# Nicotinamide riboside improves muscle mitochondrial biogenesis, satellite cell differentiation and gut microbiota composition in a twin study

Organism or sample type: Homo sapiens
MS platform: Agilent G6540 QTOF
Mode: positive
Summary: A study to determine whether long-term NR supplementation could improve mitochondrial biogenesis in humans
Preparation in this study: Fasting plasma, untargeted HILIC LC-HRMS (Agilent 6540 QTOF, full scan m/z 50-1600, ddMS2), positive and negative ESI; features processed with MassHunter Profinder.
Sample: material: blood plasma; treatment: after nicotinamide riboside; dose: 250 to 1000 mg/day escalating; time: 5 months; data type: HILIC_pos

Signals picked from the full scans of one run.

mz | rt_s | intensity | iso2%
120.102 | 153 | 4.4e2 | -
145.075 | 153 | 4.2e2 | -
454.372 | 153 | 4.2e2 | -
644.494 | 153 | 6.9e2 | -
364.140 | 153 | 4.9e2 | -
119.089 | 153 | 4.0e2 | -
114.127 | 154 | 7.3e2 | -
243.134 | 154 | 5.6e2 | -
127.087 | 154 | 5.4e2 | -
172.132 | 154 | 5.0e2 | -
213.196 | 154 | 4.7e2 | -
64.016 | 155 | 2.1e3 | -
194.118 | 155 | 1.8e3 | -
337.142 | 155 | 1.1e3 | -
279.170 | 155 | 8.0e2 | -
708.496 | 155 | 6.8e2 | -
351.329 | 155 | 6.2e2 | -
199.180 | 155 | 5.2e2 | -
312.157 | 155 | 5.0e2 | -
259.014 | 155 | 1.1e3 | -
428.383 | 155 | 7.6e2 | -
272.234 | 155 | 6.4e2 | -
266.172 | 155 | 5.5e2 | -
287.098 | 155 | 4.6e2 | -
408.331 | 155 | 4.0e2 | -
302.198 | 156 | 1.1e3 | -
359.124 | 156 | 8.9e2 | -
382.379 | 156 | 7.7e2 | -
168.123 | 156 | 6.7e2 | -
218.078 | 156 | 4.5e2 | -
190.051 | 156 | 1.3e3 | -
142.096 | 156 | 5.6e2 | -
288.229 | 156 | 4.9e2 | -
122.081 | 157 | 1.3e3 | -
227.174 | 157 | 1.2e3 | -
243.208 | 157 | 5.4e2 | -
784.586 | 157 | 4.9e2 | -
334.137 | 157 | 4.7e2 | -
336.312 | 158 | 7.5e2 | -
386.123 | 158 | 6.3e2 | -
365.346 | 158 | 4.8e2 | -
256.262 | 158 | 4.6e2 | -
209.163 | 158 | 4.5e2 | -
707.491 | 158 | 7.4e2 | -
157.133 | 158 | 6.3e2 | -
210.161 | 159 | 8.0e2 | -
202.145 | 159 | 6.3e2 | -
226.128 | 159 | 5.8e2 | -
234.222 | 159 | 4.0e2 | -
209.103 | 159 | 1.2e3 | -
231.085 | 159 | 7.9e2 | -
226.180 | 159 | 7.2e2 | -
206.191 | 159 | 4.0e2 | -
251.185 | 159 | 3.8e2 | -
299.141 | 160 | 1.2e3 | -
300.206 | 160 | 4.0e2 | -
141.103 | 160 | 3.9e2 | -
123.055 | 160 | 3.9e2 | -
143.118 | 161 | 9.5e2 | -
243.135 | 161 | 7.4e2 | -
107.069 | 161 | 4.8e2 | -
251.156 | 161 | 4.3e2 | -
222.112 | 161 | 4.2e2 | -
537.535 | 161 | 1.1e3 | -
139.050 | 161 | 5.6e2 | -
396.358 | 161 | 3.9e2 | -
277.198 | 162 | 3.9e2 | -
322.287 | 162 | 7.6e2 | -
469.392 | 163 | 9.3e2 | -
276.196 | 164 | 1.1e3 | -
541.450 | 164 | 5.4e2 | -
347.314 | 164 | 5.0e2 | -
381.339 | 164 | 6.1e2 | -
312.326 | 165 | 1.1e3 | -
226.181 | 165 | 9.0e2 | -
351.328 | 165 | 8.1e2 | -
257.223 | 165 | 7.4e2 | -
242.224 | 165 | 6.1e2 | -
224.130 | 166 | 6.2e2 | -
484.410 | 166 | 4.9e2 | -
178.159 | 166 | 4.1e2 | -
192.101 | 166 | 3.9e2 | -
274.016 | 166 | 5.9e2 | -
330.191 | 166 | 5.3e2 | -
282.281 | 166 | 5.0e2 | -
422.347 | 166 | 3.9e2 | -
195.148 | 167 | 6.5e2 | -
208.170 | 167 | 4.8e2 | -
325.202 | 167 | 4.4e2 | -
300.204 | 167 | 4.1e2 | -
125.107 | 167 | 2.3e3 | -
318.191 | 167 | 2.1e3 | -
272.233 | 167 | 5.6e2 | -
358.092 | 168 | 9.5e2 | -
391.284 | 168 | 8.2e2 | -
378.327 | 168 | 8.2e2 | -
312.160 | 168 | 4.8e2 | -
340.351 | 168 | 4.5e2 | -
236.937 | 168 | 4.2e2 | -
645.498 | 169 | 4.7e2 | -
119.089 | 169 | 6.0e2 | -
193.144 | 169 | 5.8e2 | -
330.094 | 169 | 4.2e2 | -
158.117 | 170 | 1.8e3 | -
164.128 | 170 | 8.6e2 | -
237.232 | 170 | 7.0e2 | -
322.282 | 170 | 5.6e2 | -
907.528 | 170 | 5.0e2 | -
294.253 | 170 | 3.9e2 | -
496.421 | 170 | 2.1e3 | -
151.096 | 170 | 2.1e3 | -
627.534 | 170 | 1.6e3 | -
391.342 | 170 | 9.6e2 | -
909.546 | 170 | 9.4e2 | -
625.521 | 170 | 7.1e2 | -
173.128 | 170 | 5.2e2 | -
288.227 | 170 | 4.3e2 | -
524.372 | 170 | 4.0e2 | -
333.300 | 171 | 1.0e3 | -
601.470 | 171 | 5.0e2 | -
288.091 | 171 | 4.3e2 | -
144.101 | 171 | 3.9e2 | -
498.397 | 172 | 6.5e2 | -
160.109 | 172 | 4.7e2 | -
760.578 | 172 | 4.3e2 | -
887.558 | 172 | 4.2e2 | -
200.164 | 172 | 4.1e2 | -
133.077 | 172 | 7.7e2 | -
199.131 | 172 | 7.2e2 | -
316.320 | 172 | 5.4e2 | -
309.297 | 172 | 4.8e2 | -
198.158 | 172 | 4.5e2 | -
89.059 | 172 | 4.5e2 | -
347.317 | 172 | 4.4e2 | -
675.677 | 172 | 4.2e2 | -
155.119 | 172 | 4.0e2 | -
105.954 | 173 | 1.4e3 | -
114.055 | 173 | 9.1e2 | -
162.126 | 173 | 7.6e2 | -
158.964 | 173 | 6.9e2 | -
702.535 | 173 | 5.6e2 | -
175.144 | 173 | 4.4e2 | -
384.347 | 174 | 1.6e3 | -
227.155 | 174 | 6.5e2 | -
469.390 | 174 | 6.4e2 | -
172.096 | 174 | 4.9e2 | -
251.185 | 174 | 4.8e2 | -
141.102 | 174 | 4.0e2 | -
732.550 | 174 | 4.0e2 | -
226.159 | 175 | 1.3e3 | -
497.423 | 175 | 7.8e2 | -
222.114 | 175 | 5.2e2 | -
330.192 | 175 | 4.3e2 | -
229.198 | 175 | 5.8e2 | -
166.087 | 175 | 5.1e2 | -
211.143 | 175 | 4.4e2 | -
453.397 | 176 | 1.0e3 | -
565.567 | 176 | 7.5e2 | -
234.221 | 177 | 5.8e2 | -
257.223 | 177 | 5.7e2 | -
145.133 | 177 | 5.6e2 | -
146.117 | 177 | 4.2e2 | -
679.511 | 177 | 4.1e2 | -
881.514 | 177 | 4.8e2 | -
604.384 | 177 | 3.9e2 | -
395.356 | 178 | 1.4e3 | -
599.503 | 178 | 1.1e3 | -
145.985 | 178 | 7.9e2 | -
195.148 | 178 | 6.3e2 | -
557.445 | 178 | 5.8e2 | -
665.461 | 178 | 4.5e2 | -
675.674 | 178 | 4.3e2 | -
266.223 | 179 | 7.1e2 | -
243.134 | 179 | 5.1e2 | -
178.124 | 179 | 4.1e2 | -
377.326 | 180 | 1.2e3 | -
322.284 | 180 | 7.7e2 | -
209.164 | 180 | 5.8e2 | -
172.098 | 180 | 5.1e2 | -
316.322 | 180 | 4.5e2 | -
406.332 | 180 | 4.1e2 | -
782.566 | 180 | 4.0e2 | -
166.108 | 180 | 1.4e3 | -
114.055 | 180 | 9.0e2 | -
513.419 | 180 | 7.9e2 | -
346.133 | 180 | 4.0e2 | -
337.142 | 181 | 8.9e2 | -
162.013 | 181 | 8.2e2 | -
251.183 | 181 | 8.1e2 | -
358.095 | 181 | 7.4e2 | -
250.178 | 181 | 4.9e2 | -
171.149 | 181 | 4.8e2 | -
127.085 | 181 | 4.7e2 | -
542.430 | 181 | 4.0e2 | -
556.442 | 181 | 1.7e3 | -
227.175 | 181 | 1.3e3 | -
239.149 | 181 | 8.1e2 | -
158.068 | 182 | 9.3e2 | -
226.178 | 182 | 9.1e2 | -
197.128 | 182 | 6.7e2 | -
